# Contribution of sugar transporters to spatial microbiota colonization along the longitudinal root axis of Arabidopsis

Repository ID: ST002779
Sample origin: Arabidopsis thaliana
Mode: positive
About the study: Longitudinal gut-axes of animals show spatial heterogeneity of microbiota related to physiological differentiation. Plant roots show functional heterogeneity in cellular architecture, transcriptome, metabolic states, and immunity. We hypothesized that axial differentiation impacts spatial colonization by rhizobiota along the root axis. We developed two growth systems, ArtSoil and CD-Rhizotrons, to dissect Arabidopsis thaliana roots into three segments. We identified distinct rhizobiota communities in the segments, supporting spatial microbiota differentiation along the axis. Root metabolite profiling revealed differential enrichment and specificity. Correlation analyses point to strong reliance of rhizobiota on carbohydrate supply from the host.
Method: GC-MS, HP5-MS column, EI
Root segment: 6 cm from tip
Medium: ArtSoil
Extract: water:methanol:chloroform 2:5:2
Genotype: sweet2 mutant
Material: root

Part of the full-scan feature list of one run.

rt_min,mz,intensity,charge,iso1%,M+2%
19.96,177.0,8.1e3,-,-,-
19.96,435.2,7.6e3,-,-,-
19.96,317.1,6.6e3,-,-,-
19.96,199.0,6.6e3,1,22,-
19.96,89.0,6.1e3,-,-,-
19.96,346.1,6.1e3,-,-,-
19.96,173.0,6.0e3,1,21,-
19.96,307.1,5.9e3,1,33,17
19.96,292.1,5.7e3,-,-,-
19.96,115.0,5.5e3,-,-,-
19.96,116.0,5.4e3,-,-,-
19.96,102.1,5.4e3,-,-,-
19.96,156.0,5.3e3,-,-,-
19.96,201.0,4.9e3,-,-,-
19.96,87.0,4.3e3,-,-,-
19.96,461.0,3.9e3,1,47,-
19.96,463.2,3.9e3,-,-,-
19.96,139.0,3.7e3,-,-,-
19.96,242.1,3.5e3,-,-,-
19.96,289.1,3.5e3,-,-,-
19.96,151.0,3.5e3,-,-,-
19.96,187.0,3.4e3,-,-,-
19.96,280.1,3.2e3,-,-,-
19.96,304.1,3.1e3,-,-,-
19.96,263.1,3.0e3,-,-,-
19.96,250.9,3.0e3,-,-,-
19.96,459.0,2.9e3,1,49,-
19.96,235.0,2.9e3,-,-,-
19.96,228.1,2.7e3,-,-,-
19.96,99.0,2.6e3,-,-,-
19.96,340.0,2.5e3,-,-,-
19.96,335.1,2.5e3,1,29,23
19.96,179.0,2.4e3,-,-,-
19.96,67.0,2.4e3,-,-,-
19.96,467.2,2.3e3,1,41,-
19.96,374.1,2.2e3,-,-,-
19.96,88.0,2.2e3,-,-,-
19.96,154.0,2.1e3,-,-,-
19.96,61.0,2.1e3,-,-,-
19.96,385.0,2.1e3,-,-,-
